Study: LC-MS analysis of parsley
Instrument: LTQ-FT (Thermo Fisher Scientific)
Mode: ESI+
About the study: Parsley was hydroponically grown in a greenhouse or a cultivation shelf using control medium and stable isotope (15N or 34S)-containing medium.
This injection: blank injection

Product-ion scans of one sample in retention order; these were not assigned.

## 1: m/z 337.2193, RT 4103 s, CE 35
319.2394 100
309.2023 5
301.3505 7
294.9823 4
293.2115 3
279.1282 8
261.3277 6
255.2770 4
253.2702 6
243.2137 11
237.1780 3
227.2514 3
213.0924 5
209.2537 3
197.0027 3
187.1352 3
185.1492 5
161.0511 3

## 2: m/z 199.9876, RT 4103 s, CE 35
158.8903 100

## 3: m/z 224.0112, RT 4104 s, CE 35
208.0903 16
207.1322 18
206.1399 5
200.8522 9
182.8753 100
153.0502 4

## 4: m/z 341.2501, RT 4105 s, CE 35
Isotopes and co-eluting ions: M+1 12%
323.2587 100
247.2926 6

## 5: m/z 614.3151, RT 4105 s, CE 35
604.8896 57
597.3463 19
596.6190 45
595.9831 60
595.2609 100
593.6469 21
586.4117 26
578.2823 58
575.3372 17
570.4536 16
567.9428 40
560.6194 47
554.3381 33
553.2532 21
550.1674 32
539.3138 17
533.1164 24
518.3410 23
481.6730 18
479.3286 11
464.3354 12
463.3360 12
457.1288 18
379.4558 12
359.2382 23
354.7297 16
335.3104 11
329.3447 13

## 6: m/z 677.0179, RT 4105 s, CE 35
660.3169 11
659.1746 100
648.5572 6
646.6882 7
643.1271 13
641.3555 3
640.7332 3
635.7056 7
632.8642 16
631.1614 15
629.7794 5
617.5399 21
593.5674 5
591.2048 12
548.3470 13
541.6154 9
532.4767 8
522.2655 30
411.0541 6
350.2787 9
293.2071 4
238.9860 4
213.1048 4

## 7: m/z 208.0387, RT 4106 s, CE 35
192.2192 6
190.0339 11
185.0172 9
166.9809 100
164.8420 6
152.1803 12
151.0062 8
149.1693 4
146.0736 8
137.9675 17
133.9808 8
133.0972 4
124.0898 6
111.0549 3

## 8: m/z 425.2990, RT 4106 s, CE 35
408.2378 9
407.2733 100
401.6742 7
397.0541 6
392.2380 6
389.4366 8
384.0448 24
381.1921 7
380.3531 5
379.3419 13
375.2782 7
366.3141 9
365.4003 39
358.7694 10
349.3615 7
342.3340 6
341.3599 7
332.8603 11
331.1109 9
283.2384 5
267.2208 6
256.9738 7
241.1540 11
237.2533 7
213.0850 8
187.1198 5
184.9732 6
179.0041 5

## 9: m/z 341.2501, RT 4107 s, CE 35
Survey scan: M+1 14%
323.3161 100
135.0139 3
121.0731 3

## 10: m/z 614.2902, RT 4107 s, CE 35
608.7950 9
605.5895 32
604.7366 11
596.7175 79
595.5853 100
593.7715 8
591.2360 33
582.6456 13
577.0169 10
572.9862 12
569.0009 9
568.0996 30
567.3482 10
563.0790 9
538.6213 13
532.1229 9
518.6160 14
499.3969 13
450.4297 7
430.2971 7
409.7033 15
402.3611 6
382.2543 11
356.9188 13
347.2256 8
324.2479 12
295.8506 10
252.2544 14

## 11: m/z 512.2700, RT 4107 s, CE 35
509.4184 12
503.4448 25
495.8509 4
495.2364 5
494.2958 100
493.1926 10
489.5124 6
484.4108 5
483.4328 4
480.0063 6
476.7525 13
471.0369 13
468.4097 5
466.2620 12
465.2845 5
453.4926 12
447.9252 5
435.7186 4
434.9339 8
431.6754 15
427.4568 5
426.3867 8
416.7596 5
390.9131 19
377.3444 5
370.1927 6
346.3854 4
280.3228 7

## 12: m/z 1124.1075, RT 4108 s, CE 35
1122.5684 30
1107.7917 100
1103.1678 21
1092.7472 44
1085.7279 15
1079.9691 7
1031.4470 59
992.3806 23
961.3741 52
891.9780 25
879.4307 13
779.1321 19
773.9133 6
675.6873 38
